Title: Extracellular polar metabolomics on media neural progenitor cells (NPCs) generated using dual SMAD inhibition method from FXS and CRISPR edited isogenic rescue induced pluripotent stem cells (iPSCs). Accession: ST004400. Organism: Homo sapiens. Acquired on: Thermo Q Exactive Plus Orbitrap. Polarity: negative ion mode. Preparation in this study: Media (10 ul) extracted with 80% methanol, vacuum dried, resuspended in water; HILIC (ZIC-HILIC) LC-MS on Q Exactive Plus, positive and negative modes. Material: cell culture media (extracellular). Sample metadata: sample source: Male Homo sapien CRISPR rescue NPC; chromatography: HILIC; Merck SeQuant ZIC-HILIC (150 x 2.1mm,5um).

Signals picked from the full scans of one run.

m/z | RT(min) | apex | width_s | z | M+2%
114.055 | 6.72 | 2.1e7 | 11 | 1 | -
154.946 | 6.75 | 3.8e6 | 7 | - | -
192.087 | 6.77 | 2.0e6 | 33 | 1 | -
237.124 | 6.77 | 9.5e5 | 81 | 1 | -
354.032 | 6.77 | 5.3e6 | 12 | 1 | 6
180.066 | 6.79 | 3.0e7 | 14 | 1 | -
94.979 | 6.79 | 2.3e7 | 7 | - | -
107.035 | 6.79 | 6.4e6 | 6 | 1 | -
91.029 | 6.79 | 1.3e6 | 7 | - | -
383.123 | 6.80 | 1.8e6 | 12 | 1 | 3
106.040 | 6.82 | 9.5e6 | 19 | 1 | 3
132.056 | 6.82 | 2.8e6 | 19 | 1 | 5
118.040 | 6.82 | 1.4e6 | 9 | 1 | -
121.051 | 6.82 | 1.4e6 | 17 | - | -
171.067 | 6.82 | 1.2e6 | 13 | - | -
157.051 | 6.82 | 1.1e6 | 13 | - | -
130.040 | 6.82 | 1.1e6 | 9 | - | -
134.035 | 6.82 | 1.1e6 | 13 | 1 | -
120.056 | 6.82 | 1.0e6 | 17 | - | -
148.051 | 6.82 | 1.0e6 | 19 | 1 | 21
133.051 | 6.82 | 9.5e5 | 9 | - | -
159.067 | 6.82 | 9.1e5 | 9 | - | -
105.045 | 6.82 | 7.7e5 | 19 | - | -
76.969 | 6.84 | 6.6e6 | 17 | - | -
161.045 | 6.84 | 4.3e6 | 51 | - | -
145.051 | 6.84 | 2.3e6 | 13 | 1 | 5
109.039 | 6.84 | 2.2e6 | 19 | 1 | -
83.024 | 6.84 | 1.7e6 | 19 | - | -
126.935 | 6.84 | 1.1e6 | 30 | - | -
122.035 | 6.84 | 9.5e5 | 19 | - | -
163.062 | 6.84 | 8.9e5 | 19 | - | -
113.023 | 6.84 | 8.7e5 | 17 | - | -
90.008 | 6.84 | 8.2e5 | 19 | - | -
92.024 | 6.84 | 8.1e5 | 19 | - | -
136.050 | 6.84 | 8.0e5 | 7 | - | -
125.023 | 6.87 | 1.6e6 | 11 | - | -
170.996 | 6.89 | 1.3e6 | 27 | - | -
106.980 | 6.94 | 7.8e5 | 26 | - | -
134.046 | 6.98 | 7.9e6 | 21 | - | -
173.957 | 6.98 | 1.6e6 | 69 | 1 | -
